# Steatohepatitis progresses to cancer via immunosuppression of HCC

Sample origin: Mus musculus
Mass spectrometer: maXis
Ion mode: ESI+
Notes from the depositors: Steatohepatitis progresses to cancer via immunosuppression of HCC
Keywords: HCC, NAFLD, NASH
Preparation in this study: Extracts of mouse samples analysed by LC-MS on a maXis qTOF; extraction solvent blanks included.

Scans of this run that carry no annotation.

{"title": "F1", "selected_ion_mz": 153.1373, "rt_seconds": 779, "mzs": [109.0775,110.0703,112.0879,153.1376], "intensities": [61,37,38,999]}

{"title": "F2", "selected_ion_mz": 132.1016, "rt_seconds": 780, "mzs": [86.0975,109.0129,111.0258,120.0251,121.9651,132.1035], "intensities": [701,121,201,133,141,999]}

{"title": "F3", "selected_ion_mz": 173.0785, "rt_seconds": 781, "mzs": [115.0552,133.0332,133.9276,171.0949,173.0777], "intensities": [116,89,201,101,999]}

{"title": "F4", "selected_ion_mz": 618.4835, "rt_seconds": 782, "mzs": [267.2396,284.2566,336.1555,352.1874,365.2620,547.4411,600.4607,602.4506,604.4698,615.4565,615.4933,615.5714,616.4854,618.4883], "intensities": [65,49,60,72,48,45,94,239,69,58,96,52,104,999]}

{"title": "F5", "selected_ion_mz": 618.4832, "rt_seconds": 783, "mzs": [202.1212,252.2655,308.1389,322.1406,324.1551,353.2014,600.4681,602.4576,603.4566,604.4794,615.4853,615.5839,616.4608,618.4857], "intensities": [70,54,73,81,49,58,44,212,108,81,63,160,111,999]}

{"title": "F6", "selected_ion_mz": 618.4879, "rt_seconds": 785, "mzs": [294.1141,335.1609,336.1670,352.1869,352.2405,361.2344,600.4658,602.4600,603.4642,605.4847,615.4463,615.5742,616.4901,618.4857], "intensities": [43,54,67,41,59,46,45,142,69,58,60,69,52,999]}

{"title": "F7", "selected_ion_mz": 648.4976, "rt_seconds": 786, "mzs": [202.1239,336.1620,349.1653,350.1684,351.1810,352.1866,364.1907,615.4656,616.4747,630.4859,631.4911,632.4863,645.4985,648.4977], "intensities": [102,127,280,222,80,88,193,364,106,885,290,130,120,999]}

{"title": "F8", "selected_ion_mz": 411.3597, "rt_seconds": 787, "mzs": [97.0636,97.1028,133.0942,135.1209,144.1045,225.2657,253.1975,271.2003,299.2374,313.2492,397.7791,409.1663,409.3410,411.3577], "intensities": [135,74,49,49,62,61,67,57,79,81,54,49,86,999]}

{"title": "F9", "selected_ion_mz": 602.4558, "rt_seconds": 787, "mzs": [309.1326,321.1353,322.1429,323.1444,376.1871,404.2180,446.2611,474.2986,502.3282,516.3439,530.3561,588.4299,599.4639,602.4551], "intensities": [40,119,150,47,59,36,41,49,44,47,37,42,71,999]}

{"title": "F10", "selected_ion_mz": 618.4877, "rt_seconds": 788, "mzs": [202.1215,218.1542,351.1786,352.1924,352.2477,392.2180,546.3876,600.4713,603.4659,604.4786,615.5992,616.4699,616.5773,618.4830], "intensities": [54,76,54,57,61,82,44,100,98,69,72,73,57,999]}

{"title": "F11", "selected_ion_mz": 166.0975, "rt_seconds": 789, "mzs": [82.0240,83.0610,124.0867,139.0521,166.0991], "intensities": [100,55,634,100,999]}

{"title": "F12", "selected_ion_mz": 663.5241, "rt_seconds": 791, "mzs": [149.0953,161.1329,279.0948,325.2311,396.2243,437.4599,523.4750,610.4259,619.0446,660.5805,661.3610,661.4531,661.5186,663.5192], "intensities": [24,36,24,28,30,25,74,37,23,50,27,55,32,999]}

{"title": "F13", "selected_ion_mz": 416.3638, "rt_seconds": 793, "mzs": [97.0300,130.0766,137.0568,145.0472,150.0709,151.0737,152.0774,177.0869,191.1063,200.1420,328.1725,357.2585,402.2630,416.3640], "intensities": [34,35,32,32,99,349,50,65,188,37,39,35,36,999]}

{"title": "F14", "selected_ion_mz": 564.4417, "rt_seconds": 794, "mzs": [174.0930,202.1190,217.1424,310.3056,520.3765,548.4066,549.4088,562.3643,562.4429,564.4421], "intensities": [45,39,35,31,46,244,177,30,924,999]}

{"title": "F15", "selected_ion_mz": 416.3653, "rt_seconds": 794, "mzs": [80.9471,99.0790,123.0804,128.1482,138.0670,151.0724,152.0888,190.8898,191.1062,192.1193,327.1652,333.9663,382.7381,416.3663], "intensities": [82,88,88,85,129,458,79,76,88,79,85,79,135,999]}

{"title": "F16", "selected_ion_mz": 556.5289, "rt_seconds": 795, "mzs": [135.1216,139.1202,266.2845,284.2946,301.3034,302.3060,308.2993,520.5018,536.5106,538.5148,539.5225,553.4183,554.4183,556.5329], "intensities": [87,75,98,319,94,114,81,214,75,348,206,142,110,999]}

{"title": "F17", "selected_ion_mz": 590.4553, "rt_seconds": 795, "mzs": [142.9411,174.0914,202.1219,293.1065,511.2812,546.3978,547.3901,574.4238,575.4266,576.4320,577.4343,588.4399,588.5330,590.4549], "intensities": [32,17,120,17,25,45,18,273,117,46,18,23,26,999]}

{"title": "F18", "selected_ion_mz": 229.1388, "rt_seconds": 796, "mzs": [145.9524,146.0698,148.0910,153.1285,163.9618,164.9707,175.0966,181.9744,184.8862,187.1435,189.1147], "intensities": [999,392,678,749,856,856,749,821,963,571,999]}

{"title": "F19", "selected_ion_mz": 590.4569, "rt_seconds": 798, "mzs": [142.9370,174.0953,202.1231,217.1422,286.2161,308.1263,428.3138,511.2789,530.3993,546.4037,574.4274,575.4279,576.4265,590.4595], "intensities": [21,20,63,19,47,19,36,26,17,39,194,64,23,999]}

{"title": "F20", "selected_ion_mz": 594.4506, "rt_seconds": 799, "mzs": [142.9371,217.1414,228.1397,258.1833,286.2148,287.2216,428.3146,429.3156,430.3222,511.2938,576.4349,591.4548,592.4661,594.4594], "intensities": [234,94,245,86,999,124,660,149,97,232,127,610,672,350]}

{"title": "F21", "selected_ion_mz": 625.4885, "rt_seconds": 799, "mzs": [147.1165,226.9334,281.0523,299.2653,318.2220,523.5092,611.5077,622.5126,623.2608,623.3272,623.4552,623.5502,623.9025,625.4826], "intensities": [129,75,81,78,91,91,78,132,99,97,226,140,81,999]}

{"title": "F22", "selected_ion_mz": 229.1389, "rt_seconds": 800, "mzs": [109.0718,116.9736,129.9721,142.9960,144.9521,163.9645,182.8928,184.8851,186.9808,187.9729,188.9846,189.0998,211.1194,229.1411], "intensities": [41,53,31,49,47,146,23,62,68,39,39,58,41,999]}

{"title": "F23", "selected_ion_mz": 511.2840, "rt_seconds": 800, "mzs": [83.0858,142.9385,144.9388,160.9470,161.1352,256.2637,264.2621,284.3050,301.0767,322.0787,340.2962,494.5086,509.3180,511.2824], "intensities": [83,999,85,150,83,103,81,63,101,70,70,67,157,619]}

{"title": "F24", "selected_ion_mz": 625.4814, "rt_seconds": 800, "mzs": [145.0139,174.0892,274.1895,317.2099,318.2102,339.2477,343.2307,541.6390,543.4409,548.6849,622.4374,622.5036,623.4675,625.4874], "intensities": [40,33,31,93,80,39,41,40,36,37,79,58,113,999]}

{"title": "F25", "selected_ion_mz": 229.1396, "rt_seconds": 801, "mzs": [148.0853,163.9611,184.8838,186.9843,189.1157,213.1280,229.1384], "intensities": [141,53,233,128,84,101,999]}

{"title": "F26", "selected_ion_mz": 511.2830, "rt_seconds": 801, "mzs": [142.9383,144.9357,155.0160,160.9449,173.0820,225.0280,227.0162,235.0529,305.1261,330.2792,423.3626,508.3293,508.3687,511.2831], "intensities": [999,123,100,108,72,85,64,61,82,97,69,100,59,159]}

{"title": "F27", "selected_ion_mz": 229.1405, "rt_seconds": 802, "mzs": [90.9783,98.1060,117.9913,119.9761,142.9894,145.9538,158.9420,160.1176,163.9635,186.9771,187.9675,188.9458,189.1095,229.1396], "intensities": [75,65,35,81,53,58,58,88,116,53,60,60,103,999]}

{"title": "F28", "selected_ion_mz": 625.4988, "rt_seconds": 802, "mzs": [115.0865,135.1183,149.1309,188.1600,347.2545,371.0958,578.5728,622.0073,622.4285,622.5951,623.3406,623.4641,623.5101,625.4937], "intensities": [40,37,31,26,25,34,27,26,37,26,28,48,26,999]}

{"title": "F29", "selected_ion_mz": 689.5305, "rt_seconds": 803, "mzs": [111.1177,147.0533,298.2834,347.2543,353.2657,365.2487,620.4370,685.5236,686.1966,686.5355,686.6870,687.4905,687.5517,689.5359], "intensities": [39,25,25,89,44,36,52,30,27,136,31,100,130,999]}

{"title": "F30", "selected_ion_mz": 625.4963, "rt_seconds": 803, "mzs": [125.1036,183.7992,220.1806,296.2047,317.2081,317.2670,321.1453,338.0762,345.2418,371.1083,622.0434,622.4289,623.4537,625.4950], "intensities": [47,50,42,40,45,41,42,40,80,46,46,70,115,999]}

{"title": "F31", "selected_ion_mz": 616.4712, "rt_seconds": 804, "mzs": [149.0943,201.1145,204.1042,216.1367,217.1452,336.1611,362.1771,376.1927,460.2854,488.3258,489.3292,516.3529,614.4768,616.4734], "intensities": [66,155,95,466,176,76,166,46,64,45,52,45,45,999]}

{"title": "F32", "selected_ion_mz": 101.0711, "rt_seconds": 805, "mzs": [98.0114,101.0712], "intensities": [49,999]}

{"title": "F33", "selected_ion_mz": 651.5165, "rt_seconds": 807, "mzs": [117.9633,164.9194,571.0226,607.5054,626.0114,629.0995,630.4819,631.4940,648.2576,648.4490,648.5263,649.4724,649.5428,651.5182], "intensities": [23,18,22,19,20,21,36,42,25,51,48,110,41,999]}

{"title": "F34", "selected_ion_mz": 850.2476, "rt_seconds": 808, "mzs": [223.0596,225.0412,285.0089,299.0594,355.0678,356.0689,357.0686,359.0286,371.1013,372.0995,373.0945,445.1166,446.1247,850.2474], "intensities": [229,332,355,519,999,262,298,312,819,317,242,466,231,327]}

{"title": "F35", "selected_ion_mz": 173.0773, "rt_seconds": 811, "mzs": [118.0609,130.0611,131.0617,133.9283,173.0785], "intensities": [48,246,113,93,999]}

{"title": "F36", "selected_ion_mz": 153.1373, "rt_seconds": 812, "mzs": [96.0822,153.1365], "intensities": [67,999]}

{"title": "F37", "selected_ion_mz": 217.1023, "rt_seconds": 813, "mzs": [80.9514,116.9715,133.9289,135.9250,170.0389,215.1232,217.1026], "intensities": [135,68,114,114,135,85,999]}

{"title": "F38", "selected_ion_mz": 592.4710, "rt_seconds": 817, "mzs": [202.1241,295.1183,309.3215,310.3102,364.1932,548.4030,576.4407,577.4283,589.4696,589.5132,589.5687,590.4488,590.5323,592.4688], "intensities": [70,67,59,83,80,55,113,51,65,87,59,262,49,999]}

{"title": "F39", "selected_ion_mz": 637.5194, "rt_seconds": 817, "mzs": [147.1154,235.1682,261.1795,310.3091,355.2576,357.2805,358.2830,359.2817,403.7959,593.6105,616.4707,634.4908,635.4282,635.4917], "intensities": [121,93,132,128,176,999,160,160,103,103,145,134,99,141]}

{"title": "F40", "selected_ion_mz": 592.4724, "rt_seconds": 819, "mzs": [142.9370,216.1296,306.1910,310.3073,511.2806,562.4284,563.4301,576.4409,577.4383,589.3739,589.4372,589.5583,590.4562,592.4688], "intensities": [107,47,45,139,70,45,59,483,184,54,54,75,174,999]}

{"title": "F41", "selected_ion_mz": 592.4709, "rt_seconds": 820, "mzs": [142.9388,188.1059,202.1199,308.1258,313.2741,511.2704,548.3974,563.4580,576.4407,577.4431,578.4470,589.5605,590.4606,592.4721], "intensities": [54,52,67,45,47,46,45,47,294,88,65,65,174,999]}

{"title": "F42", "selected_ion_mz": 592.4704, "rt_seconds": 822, "mzs": [202.1221,548.4067,576.4367,577.4410,578.4626,590.4728,592.4727], "intensities": [79,66,267,92,36,999,801]}

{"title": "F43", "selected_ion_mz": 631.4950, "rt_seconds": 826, "mzs": [202.1243,306.1247,362.1876,418.2457,419.2519,474.3106,475.3115,530.3687,531.3768,586.4369,587.4385,588.4448,628.5002,629.5071], "intensities": [97,161,107,386,126,487,127,378,172,999,366,125,185,441]}

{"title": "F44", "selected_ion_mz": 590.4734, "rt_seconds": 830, "mzs": [177.0544,202.1219,327.3333,348.2497,424.9789,549.2957,576.4306,577.0575,577.4394,587.4612,587.5430,588.4325,588.5489,590.4754], "intensities": [27,92,39,38,25,34,158,32,95,34,116,27,113,999]}

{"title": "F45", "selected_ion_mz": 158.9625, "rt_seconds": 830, "mzs": [90.9772,102.0914,139.9110,158.9631], "intensities": [999,61,58,138]}

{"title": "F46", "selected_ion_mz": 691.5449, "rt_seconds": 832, "mzs": [200.7927,313.2668,323.2953,353.2320,415.2827,441.6814,560.4999,631.4891,645.7624,673.5009,688.5529,689.4551,689.5221,691.5453], "intensities": [16,30,17,20,44,17,25,25,18,19,34,31,34,999]}

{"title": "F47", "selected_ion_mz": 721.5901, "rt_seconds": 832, "mzs": [163.9925,184.0714,286.2102,347.2587,375.2885,393.2939,455.3071,505.3646,661.5018,665.5421,666.5334,685.4356,719.4341,721.5906], "intensities": [36,51,45,43,121,82,40,42,38,108,62,37,60,999]}

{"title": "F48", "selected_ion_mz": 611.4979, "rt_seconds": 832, "mzs": [263.1609,281.2928,282.2764,310.3076,465.3588,472.3793,511.4134,512.4175,529.9875,566.5852,608.3621,609.3493,609.4888,611.5024], "intensities": [102,44,55,79,47,44,83,70,41,48,44,83,136,999]}

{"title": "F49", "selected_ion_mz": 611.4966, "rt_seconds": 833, "mzs": [178.0983,200.1214,202.8874,247.0903,251.2208,263.1591,310.3135,511.3867,549.6461,566.5742,608.1024,609.3177,609.5018,611.5009], "intensities": [29,26,23,23,22,103,53,25,24,41,28,24,39,999]}

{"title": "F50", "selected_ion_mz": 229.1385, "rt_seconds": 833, "mzs": [101.9673,119.9721,141.9798,148.0867,163.9650,186.9769,188.9755,189.1191,192.8677,229.1390], "intensities": [94,69,34,91,56,66,66,53,44,999]}

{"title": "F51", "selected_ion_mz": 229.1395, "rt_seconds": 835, "mzs": [90.9768,118.9683,119.9745,121.9741,149.0687,163.9677,174.0731,184.8965,186.9823,229.1391], "intensities": [46,91,174,64,59,155,46,67,37,999]}

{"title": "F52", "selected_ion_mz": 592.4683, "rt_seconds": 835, "mzs": [188.1062,202.1207,216.1322,218.1485,532.4172,548.4030,549.4086,565.4548,576.4407,577.4437,588.8487,589.4350,590.4721,592.4708], "intensities": [46,95,24,23,33,34,31,26,482,189,25,37,216,999]}

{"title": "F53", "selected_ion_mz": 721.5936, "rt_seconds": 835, "mzs": [149.0979,184.0724,375.2869,393.2930,394.2971,495.8164,623.3773,624.3860,685.4253,717.9789,718.5576,719.4289,719.5677,721.5905], "intensities": [45,70,136,124,68,52,60,45,131,60,116,43,51,999]}

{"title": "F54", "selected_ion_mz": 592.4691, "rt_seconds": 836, "mzs": [188.1081,202.1204,532.4073,548.4150,549.4174,563.4333,576.4426,577.4427,578.4454,579.4554,589.3983,589.5496,590.4706,592.4715], "intensities": [20,110,21,37,39,27,383,166,39,24,29,27,210,999]}

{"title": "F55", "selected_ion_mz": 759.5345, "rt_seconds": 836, "mzs": [90.0547,101.0734,184.0703,369.0099,408.2152,438.2035,672.9886,691.4628,691.5456,692.5482,693.5559,756.4863,757.0088,757.4922], "intensities": [45,169,41,38,32,40,40,48,999,499,100,118,45,56]}

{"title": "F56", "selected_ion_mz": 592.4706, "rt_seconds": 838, "mzs": [202.1207,216.1351,217.1430,295.1190,532.4194,548.4054,549.4062,576.4377,577.4436,578.4478,589.4703,589.5532,590.4777,592.4711], "intensities": [91,14,34,15,20,47,31,299,126,16,13,26,70,999]}

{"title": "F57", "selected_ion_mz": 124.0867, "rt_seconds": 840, "mzs": [97.0783,124.0866], "intensities": [9,999]}

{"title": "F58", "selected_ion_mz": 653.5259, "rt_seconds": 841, "mzs": [155.0743,191.1045,203.0856,264.1972,293.1715,339.2454,348.2603,608.2461,631.9867,634.6624,651.4822,651.5745,651.6918,653.5266], "intensities": [22,20,21,20,19,31,20,19,28,19,41,30,33,999]}

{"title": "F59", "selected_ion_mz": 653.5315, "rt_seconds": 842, "mzs": [210.0667,246.9989,257.2050,325.1996,327.1138,346.2441,347.2546,416.2364,548.3421,616.3467,650.4412,650.5473,651.5481,653.5284], "intensities": [25,24,23,23,28,32,45,31,29,33,30,37,31,999]}

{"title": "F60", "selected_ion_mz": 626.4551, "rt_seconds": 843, "mzs": [173.0819,201.1122,202.1220,338.1685,339.1686,349.1764,350.1735,354.2039,366.2047,474.3058,542.3481,610.4244,611.4258,626.4544], "intensities": [44,62,45,62,48,109,53,53,232,46,45,163,66,999]}

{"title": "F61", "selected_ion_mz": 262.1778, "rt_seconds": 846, "mzs": [178.1565,180.1091,189.0865,198.9697,203.8744,204.1028,205.1647,219.1300,220.1707,222.8754,251.9039,260.1261,262.1783], "intensities": [96,78,60,100,68,71,78,64,75,135,68,100,999]}

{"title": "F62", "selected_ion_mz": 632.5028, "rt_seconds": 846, "mzs": [151.0729,173.0887,201.1146,202.1266,216.1384,217.1442,226.9511,317.0209,415.3554,616.4819,617.4692,629.5195,630.5203,632.4997], "intensities": [194,107,126,87,999,501,93,101,181,142,97,367,159,832]}

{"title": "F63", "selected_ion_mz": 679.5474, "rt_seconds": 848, "mzs": [281.8500,307.2583,314.2735,339.2473,537.4801,620.4422,676.4492,676.5295,676.5781,677.4014,677.4363,677.4971,677.5903,679.5472], "intensities": [11,11,9,11,36,11,13,11,15,23,27,14,14,999]}

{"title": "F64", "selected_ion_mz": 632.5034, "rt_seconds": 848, "mzs": [177.0944,188.1039,201.1126,202.1192,205.1205,216.1389,217.1441,218.1499,415.3624,416.3643,629.5051,630.4967,630.5308,632.5005], "intensities": [130,136,520,479,130,999,887,171,419,171,259,154,180,876]}

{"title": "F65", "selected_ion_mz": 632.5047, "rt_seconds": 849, "mzs": [151.0747,177.0888,201.1150,202.1216,204.1369,216.1365,217.1427,218.1481,350.1758,415.3612,416.3589,629.5162,630.5301,632.5027], "intensities": [157,103,534,213,121,999,382,98,66,412,152,134,86,845]}

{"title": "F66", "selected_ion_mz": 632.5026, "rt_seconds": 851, "mzs": [151.0762,172.0784,188.1060,201.1143,202.1228,216.1359,217.1447,218.1493,415.3553,616.4799,617.4781,629.5079,630.5161,632.5046], "intensities": [289,94,165,341,198,999,803,111,528,171,87,244,134,968]}

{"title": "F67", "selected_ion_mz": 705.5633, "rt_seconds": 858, "mzs": [120.0818,241.1993,293.1792,467.3192,495.2039,562.1586,607.3926,637.0021,667.0019,702.5074,703.4589,703.4987,703.5438,705.5626], "intensities": [13,14,15,13,11,15,21,12,13,32,21,15,38,999]}

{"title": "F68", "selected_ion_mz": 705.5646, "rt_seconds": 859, "mzs": [80.9500,299.2614,316.1959,336.9659,339.2907,367.2873,495.2682,496.2744,693.6772,702.6082,702.9783,703.5247,703.5690,705.5623], "intensities": [21,22,17,20,26,35,16,16,20,16,16,41,20,999]}

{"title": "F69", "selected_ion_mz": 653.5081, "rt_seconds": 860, "mzs": [101.0731,179.0955,186.1220,222.8812,261.1208,289.1730,304.1037,327.3322,465.2938,649.5457,650.4648,650.5873,651.5058,653.5109], "intensities": [67,50,59,54,61,54,56,52,50,74,56,52,104,999]}

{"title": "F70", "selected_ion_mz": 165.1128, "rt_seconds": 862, "mzs": [81.0348,119.9777,123.1012,124.0833,125.0959,135.0935,147.0995,148.0837], "intensities": [377,999,360,852,704,458,344,966]}

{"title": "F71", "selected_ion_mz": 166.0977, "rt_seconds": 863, "mzs": [82.9470,95.0704,120.0799,120.9644,123.0902,124.0855,125.0826,133.0393,149.0680,149.1030,166.0997], "intensities": [73,65,81,77,44,388,129,81,73,97,999]}

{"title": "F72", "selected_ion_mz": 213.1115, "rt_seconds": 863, "mzs": [130.0855,155.0649,173.0928,211.2149,213.1118], "intensities": [691,275,175,100,999]}

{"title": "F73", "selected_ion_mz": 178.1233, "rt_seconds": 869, "mzs": [119.0560,136.1064,137.1052,163.1282,178.1238], "intensities": [137,69,107,118,999]}

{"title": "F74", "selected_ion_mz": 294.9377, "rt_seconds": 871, "mzs": [90.9767,91.9784,119.9556,158.9642,176.9747,184.0123,189.1141,190.0056,195.1033,226.9196,226.9483,228.9532,237.1093,293.1239], "intensities": [698,56,85,540,59,72,82,59,75,75,999,98,82,62]}

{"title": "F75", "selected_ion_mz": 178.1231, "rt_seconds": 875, "mzs": [109.0746,119.0470,123.0790,137.0944,139.1275,145.9821,160.0462,160.1131,178.1208], "intensities": [58,155,91,67,102,58,55,47,999]}

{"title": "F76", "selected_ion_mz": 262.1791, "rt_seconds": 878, "mzs": [90.9757,107.0307,124.1033,133.0799,137.0582,179.0681,181.9950,202.0120,203.0949,217.1544,245.1472,245.1732,260.1585,262.1780], "intensities": [69,45,54,48,90,43,31,38,48,41,36,67,71,999]}

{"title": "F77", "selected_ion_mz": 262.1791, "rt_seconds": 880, "mzs": [90.9778,161.1342,173.0660,189.0872,189.1177,204.1013,206.0970,222.1560,228.8942,231.1270,244.1216,245.1488,246.7736,262.1776], "intensities": [59,88,62,66,110,102,102,73,113,77,66,99,51,999]}

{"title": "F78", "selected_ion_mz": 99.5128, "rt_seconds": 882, "mzs": [74.9376,78.9995,88.0048,89.0039,92.9269,92.9494,96.0095,97.0096,97.0734], "intensities": [69,98,799,288,92,134,85,999,39]}

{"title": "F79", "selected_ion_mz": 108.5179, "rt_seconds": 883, "mzs": [78.0018,78.9983,85.0123,86.0050,87.0054,88.0067,95.0341,96.0104,97.0113,98.0132,98.9430,99.0144,101.0086,106.0135], "intensities": [162,58,63,72,999,91,70,533,61,280,68,140,58,87]}

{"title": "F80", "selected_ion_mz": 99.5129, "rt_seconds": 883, "mzs": [74.9402,78.0008,79.0010,79.9987,83.9969,87.0050,88.0058,88.1031,89.0040,90.9876,96.0113,96.8988,97.0098,98.0057], "intensities": [35,73,90,35,40,171,759,41,161,39,306,40,999,225]}

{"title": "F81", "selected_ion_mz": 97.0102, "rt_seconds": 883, "mzs": [87.0046,94.0107,97.0105], "intensities": [999,205,707]}

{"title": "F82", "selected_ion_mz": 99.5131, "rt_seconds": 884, "mzs": [74.9389,77.9989,78.9997,87.0055,88.0055,89.0029,92.9485,96.0111,97.0101,98.0093], "intensities": [39,34,59,539,399,78,40,336,999,358]}

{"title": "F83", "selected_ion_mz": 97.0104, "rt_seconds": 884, "mzs": [76.9922,87.0042,87.9989,95.0162], "intensities": [111,999,67,115]}

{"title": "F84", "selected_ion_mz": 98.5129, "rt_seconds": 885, "mzs": [78.0003,79.0204,82.9974,86.0080,87.0053,88.0071,88.0500,89.0014,90.9474,95.0024,96.0095,97.0108], "intensities": [50,33,55,109,999,121,55,42,31,42,597,559]}

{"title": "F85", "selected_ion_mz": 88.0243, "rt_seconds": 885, "mzs": [77.0070,78.0004,79.0050,82.9987,86.0067], "intensities": [165,993,223,576,999]}

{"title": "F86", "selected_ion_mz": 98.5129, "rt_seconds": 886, "mzs": [77.9999,86.0097,87.0054,87.1186,88.0052,89.0065,90.9494,96.0106,97.0097], "intensities": [43,33,999,31,170,40,40,824,204]}

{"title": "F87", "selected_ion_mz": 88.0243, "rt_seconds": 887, "mzs": [77.0021,78.0008,85.0072,86.0084], "intensities": [176,820,89,999]}

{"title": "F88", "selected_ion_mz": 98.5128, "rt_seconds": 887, "mzs": [77.9967,86.0065,87.0054,88.0064,90.9458,95.0101,96.0099,97.0098], "intensities": [66,88,999,170,52,52,873,117]}

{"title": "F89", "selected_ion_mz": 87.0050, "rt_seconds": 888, "mzs": [75.0117,77.0019,87.0060], "intensities": [571,666,999]}

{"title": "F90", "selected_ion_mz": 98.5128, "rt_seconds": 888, "mzs": [78.0019,79.0000,84.0934,86.0066,87.0056,88.0051,90.9483,95.0146,96.0102,97.0087], "intensities": [39,34,32,54,999,116,71,64,724,76]}

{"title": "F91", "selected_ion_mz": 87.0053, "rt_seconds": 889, "mzs": [82.9964,84.0156,87.0060], "intensities": [509,999,588]}
